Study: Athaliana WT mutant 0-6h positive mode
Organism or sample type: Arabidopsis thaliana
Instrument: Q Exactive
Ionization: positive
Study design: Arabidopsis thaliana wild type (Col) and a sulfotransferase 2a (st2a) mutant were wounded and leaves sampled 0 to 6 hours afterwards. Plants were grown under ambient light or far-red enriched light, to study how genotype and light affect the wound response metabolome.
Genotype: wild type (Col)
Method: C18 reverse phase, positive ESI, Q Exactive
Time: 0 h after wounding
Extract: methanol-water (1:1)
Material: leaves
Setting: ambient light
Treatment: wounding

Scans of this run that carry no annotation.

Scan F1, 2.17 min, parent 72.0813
- small (0-8%): 56.050
- medium (8-33%): 55.019 57.058
- large (33-100%): 55.055 72.081

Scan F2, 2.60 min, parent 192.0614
- small (0-8%): 84.960 118.035 132.903
- medium (8-33%): 68.983 82.014 105.004 110.009 146.030
- large (33-100%): 86.993 100.025 128.019

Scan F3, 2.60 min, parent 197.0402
- small (0-8%): 56.965 84.960 118.035 169.028
- medium (8-33%): 68.983 82.014 86.993 100.025 105.004 110.009 146.030
- large (33-100%): 128.019

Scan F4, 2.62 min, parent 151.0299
- small (0-8%): 101.028
- medium (8-33%): 82.014 83.018 86.993 100.025 106.004 128.019
- large (33-100%): 68.983 69.984 83.015 87.994 101.026 111.010 129.020

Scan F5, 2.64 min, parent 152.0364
- small (0-8%): 69.984 120.033 148.027
- medium (8-33%): 107.001
- large (33-100%): 70.980 84.012 88.991 102.022 112.007 130.017

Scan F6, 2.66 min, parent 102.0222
- medium (8-33%): 70.013 79.018
- large (33-100%): 56.965

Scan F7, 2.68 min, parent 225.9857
- medium (8-33%): 56.965 102.971 118.035 136.046 136.996 155.007 158.030 162.007 164.991 175.056 185.041 192.986 220.981
- large (33-100%): 84.960

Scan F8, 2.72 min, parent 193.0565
- medium (8-33%): 69.984 86.993 87.994 92.950 100.025 101.020 105.004 106.004 160.057
- large (33-100%): 101.025 128.019 129.020 142.046 170.041

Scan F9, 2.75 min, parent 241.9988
- small (0-8%): 84.960 126.973
- medium (8-33%): 98.978 116.989 134.999 144.983 172.978 190.989 200.973
- large (33-100%): 162.994 218.984

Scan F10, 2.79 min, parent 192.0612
- small (0-8%): 84.960 118.035 132.903
- medium (8-33%): 82.014 105.004 110.009 146.030
- large (33-100%): 68.983 86.993 100.025 128.019

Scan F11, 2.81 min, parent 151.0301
- small (0-8%): 101.028
- medium (8-33%): 82.014 83.018 86.993 100.025 106.004 128.019
- large (33-100%): 68.983 69.984 83.015 87.994 101.026 111.010 129.020

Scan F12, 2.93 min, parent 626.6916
- medium (8-33%): 290.847
- large (33-100%): 122.925 206.886

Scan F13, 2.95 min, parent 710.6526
- medium (8-33%): 290.847
- large (33-100%): 122.925 206.886

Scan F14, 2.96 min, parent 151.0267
- medium (8-33%): 105.004 110.009 118.035 146.030
- large (33-100%): 68.983 82.014 86.993 100.025 128.019

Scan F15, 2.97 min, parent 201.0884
- medium (8-33%): 56.965 68.983 100.025 127.035 130.035 145.046 147.061 150.007 191.051
- large (33-100%): 84.960 118.035 129.051 136.045 173.041

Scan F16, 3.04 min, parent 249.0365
- small (0-8%): 155.019 207.035 221.051
- medium (8-33%): 113.009 131.019 159.014 161.029 173.029
- large (33-100%): 101.009 119.019 129.003 143.019 147.014 189.024

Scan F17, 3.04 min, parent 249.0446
- small (0-8%): 82.998 137.029 155.019
- medium (8-33%): 113.009 131.019 159.014 161.029
- large (33-100%): 101.009 119.019 129.003 143.019 147.014 189.024 249.045

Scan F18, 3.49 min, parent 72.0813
- small (0-8%): 53.039 56.050
- medium (8-33%): 55.018 57.058
- large (33-100%): 55.055 72.081

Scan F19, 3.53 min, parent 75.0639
- large (33-100%): 57.045 58.029

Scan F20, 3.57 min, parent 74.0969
- small (0-8%): 52.126 52.197 52.778 53.941 57.071 59.195 59.821 65.045 66.926
- medium (8-33%): 57.034
- large (33-100%): 56.050 74.097

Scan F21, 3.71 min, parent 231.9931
- medium (8-33%): 98.976 100.991 110.975 116.986 119.002 128.986 144.981 146.996 162.991 165.007 174.127 190.986
- large (33-100%): 56.965 208.997

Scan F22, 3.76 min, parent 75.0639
- small (0-8%): 56.965
- large (33-100%): 57.045 58.029

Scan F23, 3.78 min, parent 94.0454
- small (0-8%): 80.035
- medium (8-33%): 62.024 67.030
- large (33-100%): 71.030

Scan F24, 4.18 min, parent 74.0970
- medium (8-33%): 57.034 57.071
- large (33-100%): 56.050 74.097

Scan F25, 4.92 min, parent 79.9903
- medium (8-33%): 50.344 53.039 56.357 61.905 61.987 64.146 65.084 66.085 69.765 70.122
- large (33-100%): 63.000

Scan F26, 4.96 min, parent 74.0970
- medium (8-33%): 57.034 57.071
- large (33-100%): 56.050 74.097

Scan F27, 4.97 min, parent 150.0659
- small (0-8%): 56.965 81.045 90.904 104.009 108.056 131.997
- medium (8-33%): 60.987 78.998 80.993 97.008 132.004 150.066
- large (33-100%): 99.004 122.019

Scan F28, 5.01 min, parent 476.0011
- medium (8-33%): 88.937 97.968 116.986 185.989 220.031 234.002 244.031 252.003 396.054
- large (33-100%): 56.965 98.976 202.021 260.026 278.037

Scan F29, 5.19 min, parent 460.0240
- medium (8-33%): 101.009 119.019 131.019 140.056 158.066 186.043 217.038 220.049 236.026 244.049
- large (33-100%): 204.054 218.028 262.059 380.081

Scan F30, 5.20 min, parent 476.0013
- medium (8-33%): 88.937 97.968 116.986 118.948 185.990 220.031 234.002 244.031 396.055
- large (33-100%): 56.965 98.976 202.021 260.026 278.037

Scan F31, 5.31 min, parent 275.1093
- medium (8-33%): 146.996 156.981
- large (33-100%): 56.965 110.976 128.986 174.991 193.002 275.110

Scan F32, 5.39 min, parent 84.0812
- medium (8-33%): 52.010 76.888 84.081
- large (33-100%): 53.003

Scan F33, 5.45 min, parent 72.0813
- small (0-8%): 55.018 56.050
- medium (8-33%): 57.058
- large (33-100%): 55.055 72.081

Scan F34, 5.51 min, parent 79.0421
- small (0-8%): 53.039 54.011 54.416 55.991 63.629 67.990
- medium (8-33%): 53.998 58.505 61.011 79.042
- large (33-100%): 53.003 56.965 63.998 67.510

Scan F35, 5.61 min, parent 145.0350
- small (0-8%): 84.960 86.061 99.004 99.045 104.009
- medium (8-33%): 60.987 62.930 75.027 78.998 97.008 121.966
- large (33-100%): 93.037 122.019

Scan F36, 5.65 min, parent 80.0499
- small (0-8%): 51.042 53.998 59.052
- medium (8-33%): 67.990
- large (33-100%): 53.003 80.050

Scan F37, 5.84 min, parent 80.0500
- small (0-8%): 53.998 57.894 57.943 77.107 78.009
- medium (8-33%): 67.990
- large (33-100%): 53.003 80.050

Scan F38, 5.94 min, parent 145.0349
- small (0-8%): 99.004
- medium (8-33%): 60.987 62.930 75.027 78.998 93.037 97.008 121.966
- large (33-100%): 122.019

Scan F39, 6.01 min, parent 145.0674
- small (0-8%): 99.004 145.068
- medium (8-33%): 60.987 62.930 75.027 78.998 93.037 97.008 121.966
- large (33-100%): 122.019

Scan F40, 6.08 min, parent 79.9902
- small (0-8%): 50.422 53.662 54.297 59.369 59.715 61.557 65.379 70.103 72.251 73.857 77.445
- medium (8-33%): 53.998 63.000
- large (33-100%): 53.003

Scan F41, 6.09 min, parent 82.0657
- small (0-8%): 52.019 54.011 62.025 64.997 67.990 80.058
- medium (8-33%): 53.998 82.066
- large (33-100%): 53.003 71.030

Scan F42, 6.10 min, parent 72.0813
- small (0-8%): 55.019
- medium (8-33%): 57.058
- large (33-100%): 55.055 72.081

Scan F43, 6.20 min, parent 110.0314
- small (0-8%): 69.045 90.948 110.035
- medium (8-33%): 72.938
- large (33-100%): 77.999 87.005

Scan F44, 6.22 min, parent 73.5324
- medium (8-33%): 50.158 51.587 52.000 54.003 56.058 56.149 57.034 57.071 58.061 64.328 65.436 70.763 71.836
- large (33-100%): 56.050

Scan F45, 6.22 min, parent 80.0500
- medium (8-33%): 53.003 63.000
- large (33-100%): 80.050

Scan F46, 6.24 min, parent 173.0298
- small (0-8%): 90.904 93.037 104.009 131.974 149.940 173.030
- medium (8-33%): 60.987 78.998 80.993 97.008 132.004
- large (33-100%): 99.004 122.019 150.014

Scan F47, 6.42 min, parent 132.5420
- small (0-8%): 66.096 101.989 123.865
- medium (8-33%): 80.008 89.002 98.987 116.997 117.960
- large (33-100%): 56.965 89.013 98.019

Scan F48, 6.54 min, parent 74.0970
- small (0-8%): 57.071
- medium (8-33%): 56.050 57.034
- large (33-100%): 74.097

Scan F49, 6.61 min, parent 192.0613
- small (0-8%): 105.070 110.009 151.024 151.035
- medium (8-33%): 68.983 82.014 105.004 118.035 123.964 146.030 169.034
- large (33-100%): 86.993 100.025 128.019

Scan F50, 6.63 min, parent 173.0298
- small (0-8%): 60.987 80.993 90.904 104.009 173.030
- medium (8-33%): 78.998 97.008 132.004
- large (33-100%): 99.004 122.019 150.014

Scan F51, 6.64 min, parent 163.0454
- small (0-8%): 57.071 78.998 89.060 97.008 122.019
- medium (8-33%): 138.034 163.046
- large (33-100%): 140.030

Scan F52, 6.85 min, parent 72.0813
- small (0-8%): 55.018
- medium (8-33%): 57.058
- large (33-100%): 55.055 72.081

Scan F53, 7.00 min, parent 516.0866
- medium (8-33%): 180.087 256.079 312.111 316.089 318.122
- large (33-100%): 194.103 196.118 240.103 242.106 260.116 274.090 292.088 300.111 436.143

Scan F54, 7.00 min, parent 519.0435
- small (0-8%): 177.007 219.017 244.031 314.951 350.972 460.007
- medium (8-33%): 56.965 134.996 158.996 228.036 262.042 332.961
- large (33-100%): 98.976 116.986

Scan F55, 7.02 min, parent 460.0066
- small (0-8%): 174.974 244.031 253.005 280.052 314.951
- medium (8-33%): 56.965 134.997 158.996 177.007 228.036 262.042 332.962
- large (33-100%): 98.976 116.986

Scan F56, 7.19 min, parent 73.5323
- medium (8-33%): 51.903 54.486 55.908 57.034 57.732 58.061 59.774 60.219 62.255 62.540 63.791 69.627
- large (33-100%): 56.050 56.058

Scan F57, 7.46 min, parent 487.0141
- small (0-8%): 97.938 134.996 231.044 244.097 262.107 289.049 305.026 308.113 332.962
- medium (8-33%): 56.965 98.976 116.986 342.973
- large (33-100%): 130.065

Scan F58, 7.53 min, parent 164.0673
- small (0-8%): 122.071 123.040 136.045 140.030 141.033
- medium (8-33%): 82.014 141.051
- large (33-100%): 100.025 118.035

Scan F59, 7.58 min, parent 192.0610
- small (0-8%): 123.965 151.035
- medium (8-33%): 68.983 82.014 86.993 105.004 110.009 118.035 146.030 151.024 169.035 174.055
- large (33-100%): 100.025 128.019

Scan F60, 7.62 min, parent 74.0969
- small (0-8%): 57.071
- medium (8-33%): 56.050 57.034
- large (33-100%): 74.097

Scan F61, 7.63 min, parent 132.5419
- small (0-8%): 66.885 88.022 95.034 98.007 118.968
- medium (8-33%): 80.008 89.002 98.019 98.987 105.070 116.997 117.960
- large (33-100%): 56.965 89.013

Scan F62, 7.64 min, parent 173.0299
- small (0-8%): 90.904 104.009 173.030
- medium (8-33%): 60.987 78.998 80.993 97.008 132.004
- large (33-100%): 99.004 122.019 150.014

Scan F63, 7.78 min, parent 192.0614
- small (0-8%): 123.965 150.066 151.035
- medium (8-33%): 68.983 82.014 86.993 105.004 110.009 118.035 146.030 151.024 169.035
- large (33-100%): 100.025 128.019

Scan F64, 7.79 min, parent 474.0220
- small (0-8%): 140.002 216.811 294.068 314.951
- medium (8-33%): 56.965 134.996 158.997 177.007 242.052 258.047 276.057 332.962
- large (33-100%): 98.976 116.986

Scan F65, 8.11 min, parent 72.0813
- small (0-8%): 55.019
- medium (8-33%): 57.058
- large (33-100%): 55.055 72.081

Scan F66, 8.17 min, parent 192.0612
- medium (8-33%): 68.983 82.014 86.993 98.976 105.004 110.009 118.035 146.030 146.060 151.024 151.035 169.034
- large (33-100%): 100.025 128.019

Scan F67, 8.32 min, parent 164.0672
- small (0-8%): 71.991 136.045 140.030 141.033 159.062
- medium (8-33%): 62.991 77.006 82.014 123.041 141.051
- large (33-100%): 100.025 105.037 118.035

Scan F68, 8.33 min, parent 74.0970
- small (0-8%): 57.034 57.071
- medium (8-33%): 56.050
- large (33-100%): 74.097

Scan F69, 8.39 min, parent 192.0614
- small (0-8%): 123.964 146.060
- medium (8-33%): 68.983 82.014 86.993 110.009 118.035 146.030 151.035 169.035 177.042
- large (33-100%): 100.025 105.004 128.019

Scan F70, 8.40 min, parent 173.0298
- small (0-8%): 78.998 80.993 90.904 104.009 145.035 173.030
- medium (8-33%): 60.987 97.008 132.004
- large (33-100%): 99.004 122.019 150.014

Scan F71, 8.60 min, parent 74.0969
- small (0-8%): 57.071
- medium (8-33%): 56.050 57.034
- large (33-100%): 74.097

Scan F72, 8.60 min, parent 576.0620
- small (0-8%): 158.996 190.953 298.974 342.973
- medium (8-33%): 116.986 117.057 134.997 145.052 219.017 237.028
- large (33-100%): 56.966 98.976 130.065 160.076

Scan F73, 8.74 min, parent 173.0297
- small (0-8%): 80.993 86.060 104.009 131.086 143.085 145.035 173.030
- medium (8-33%): 60.987 78.998 97.008 132.004
- large (33-100%): 99.004 122.019 150.014

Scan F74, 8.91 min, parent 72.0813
- small (0-8%): 55.018
- medium (8-33%): 57.058
- large (33-100%): 55.055 72.081

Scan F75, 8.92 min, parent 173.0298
- small (0-8%): 60.987 80.993 90.904 104.009 145.035
- medium (8-33%): 78.998 97.008 132.004 173.030
- large (33-100%): 99.004 122.019 150.014

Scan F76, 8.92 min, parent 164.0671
- small (0-8%): 105.037 136.045 140.030
- medium (8-33%): 82.014 123.040 141.051
- large (33-100%): 100.025 118.035

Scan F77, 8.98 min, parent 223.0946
- small (0-8%): 55.055 149.023 178.036 181.986 209.012
- medium (8-33%): 71.991 114.037 158.970 174.985 194.991
- large (33-100%): 176.980 199.996

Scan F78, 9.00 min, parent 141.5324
- small (0-8%): 58.999 77.009 82.014 117.981 118.035 121.047 138.991
- medium (8-33%): 78.968 100.025 112.041 120.981 130.025 135.991
- large (33-100%): 55.055

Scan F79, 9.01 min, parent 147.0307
- small (0-8%): 99.004 107.048 120.056 122.019
- medium (8-33%): 60.987 78.998 91.055 97.008 142.025 147.031
- large (33-100%): 64.928 123.964 124.015

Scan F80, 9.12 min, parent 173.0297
- small (0-8%): 60.987 80.993 90.904 104.009 145.035 173.030
- medium (8-33%): 78.998 97.008 132.004
- large (33-100%): 99.004 122.019 150.014

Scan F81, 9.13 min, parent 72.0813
- small (0-8%): 55.018
- medium (8-33%): 57.058
- large (33-100%): 55.055 72.081

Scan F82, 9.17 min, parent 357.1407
- small (0-8%): 154.048 207.065 248.870 262.111 281.125
- medium (8-33%): 56.965 91.055 175.039 221.066 325.115
- large (33-100%): 204.063 206.042 220.058 357.142

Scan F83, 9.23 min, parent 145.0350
- small (0-8%): 75.027 99.004 104.009 145.035
- medium (8-33%): 60.987 62.930 78.998 93.037 97.008 121.966
- large (33-100%): 122.019

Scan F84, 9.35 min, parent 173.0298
- small (0-8%): 90.904 104.009 145.035 173.030
- medium (8-33%): 60.987 78.998 80.993 97.008 132.004
- large (33-100%): 99.004 122.019 150.014

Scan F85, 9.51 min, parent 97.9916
- small (0-8%): 57.045 70.066
- medium (8-33%): 56.965
- large (33-100%): 56.050

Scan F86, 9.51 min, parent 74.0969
- small (0-8%): 57.034 57.071
- medium (8-33%): 56.050
- large (33-100%): 74.097

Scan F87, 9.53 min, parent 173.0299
- small (0-8%): 90.904 104.009 145.035 173.030
- medium (8-33%): 60.987 78.998 80.993 97.008 132.004
- large (33-100%): 99.004 122.019 150.014

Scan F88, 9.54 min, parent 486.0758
- medium (8-33%): 116.986 131.019 161.029 182.103 221.050 246.101 262.078
- large (33-100%): 101.009 119.019 134.996 143.019 158.996 270.101 288.112

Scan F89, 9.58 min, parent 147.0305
- small (0-8%): 91.055 99.004 122.019
- medium (8-33%): 60.987 64.928 78.998 97.008 119.069 123.964 142.025 147.031
- large (33-100%): 124.015

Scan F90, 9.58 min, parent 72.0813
- small (0-8%): 55.018
- medium (8-33%): 57.058
- large (33-100%): 55.055 72.081

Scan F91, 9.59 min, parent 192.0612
- small (0-8%): 56.965 68.953 116.050
- medium (8-33%): 68.983 82.014 86.993 105.004 110.009 118.035 146.030 151.035 169.035
- large (33-100%): 100.025 128.019
